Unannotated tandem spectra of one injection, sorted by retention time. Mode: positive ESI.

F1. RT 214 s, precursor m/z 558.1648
idx	Mass	intensity
1	90.0910	5
2	113.0250	4
3	213.0921	100
4	214.0949	19
5	215.0970	3
6	229.0294	4
7	267.1262	4
8	291.7624	3
9	293.0504	19
10	295.1172	6
11	297.1326	3
12	311.1483	6
13	382.0920	4
14	382.1278	4

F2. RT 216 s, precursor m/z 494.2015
idx	Mass	intensity
1	106.0869	16
2	123.0442	3
3	153.0696	5
4	181.0653	5
5	183.0805	5
6	211.0752	3
7	212.0828	3
8	213.0920	100
9	214.0941	12
10	243.1023	89
11	244.1054	21
12	299.1268	4
13	319.1195	4
14	419.1333	12

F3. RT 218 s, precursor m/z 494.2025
idx	Mass	intensity
1	106.0878	12
2	213.0925	51
3	214.0951	10
4	229.0373	8
5	230.0409	6
6	243.1028	100
7	244.1067	27
8	251.1215	9
9	253.1388	8
10	267.1222	5
11	280.1242	6
12	281.1458	6
13	295.1185	6
14	419.1375	16

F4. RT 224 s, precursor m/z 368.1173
idx	Mass	intensity
1	152.0630	2
2	153.0708	11
3	181.0657	14
4	182.0707	2
5	198.0687	2
6	213.0918	100
7	214.0949	13

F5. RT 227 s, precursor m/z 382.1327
idx	Mass	intensity
1	90.0930	3
2	152.0629	2
3	153.0703	8
4	181.0661	13
5	198.0681	2
6	213.0919	100
7	214.0951	12

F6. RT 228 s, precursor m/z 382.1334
idx	Mass	intensity
1	90.0924	2
2	153.0704	11
3	181.0660	14
4	198.0689	3
5	213.0917	100
6	214.0949	15

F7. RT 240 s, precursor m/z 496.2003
idx	Mass	intensity
1	155.0894	6
2	165.0697	12
3	166.0785	24
4	179.0871	7
5	180.0895	6
6	183.0813	16
7	209.0809	5
8	213.0738	100
9	214.0782	17
10	259.0815	14
11	265.1200	5
12	267.1239	8
13	309.1288	5
14	321.0970	5

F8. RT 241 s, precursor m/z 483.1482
idx	Mass	intensity
1	123.0848	6
2	151.0751	8
3	181.0828	6
4	213.0917	100
5	214.0931	11
6	235.0753	6
7	251.1275	6
8	265.1055	9
9	293.1482	6
10	305.1013	11
11	307.1168	32
12	308.1277	15
13	309.1258	7
14	483.1465	11

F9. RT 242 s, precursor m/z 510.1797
idx	Mass	intensity
1	137.0617	7
2	197.0612	4
3	203.1106	4
4	212.0851	3
5	244.0572	2
6	259.0798	100
7	260.0835	18
8	261.0774	7
9	435.1109	23
10	436.1146	4

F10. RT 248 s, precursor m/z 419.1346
idx	Mass	intensity
1	123.0426	5
2	123.0803	4
3	137.0585	5
4	180.1058	4
5	183.0826	17
6	184.0843	3
7	196.0522	10
8	197.0792	6
9	211.0777	12
10	212.0827	4
11	213.0554	7
12	228.0785	9
13	243.1027	100
14	244.1067	15

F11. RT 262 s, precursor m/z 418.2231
idx	Mass	intensity
1	85.0297	15
2	123.0807	5
3	123.1191	4
4	149.1331	11
5	159.1165	6
6	167.0863	100
7	168.0893	17
8	173.1340	4
9	195.1375	5
10	279.1627	8
11	297.1699	5
12	332.1314	5
13	416.2639	15
14	416.2982	9

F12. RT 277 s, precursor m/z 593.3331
idx	Mass	intensity
1	343.1669	100
2	344.1732	58
3	345.1760	11
4	466.2341	6
5	467.2415	5
6	468.2493	10
7	469.2561	7
8	470.2623	2
9	591.3177	14
10	593.3322	15

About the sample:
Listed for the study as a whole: Homo sapiens, Vigna unguiculata
Mass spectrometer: maXis
Extract: methanol
Data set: legume consumption untargeted MS data
Tags: legume, foodomics, urine, human, food
Repository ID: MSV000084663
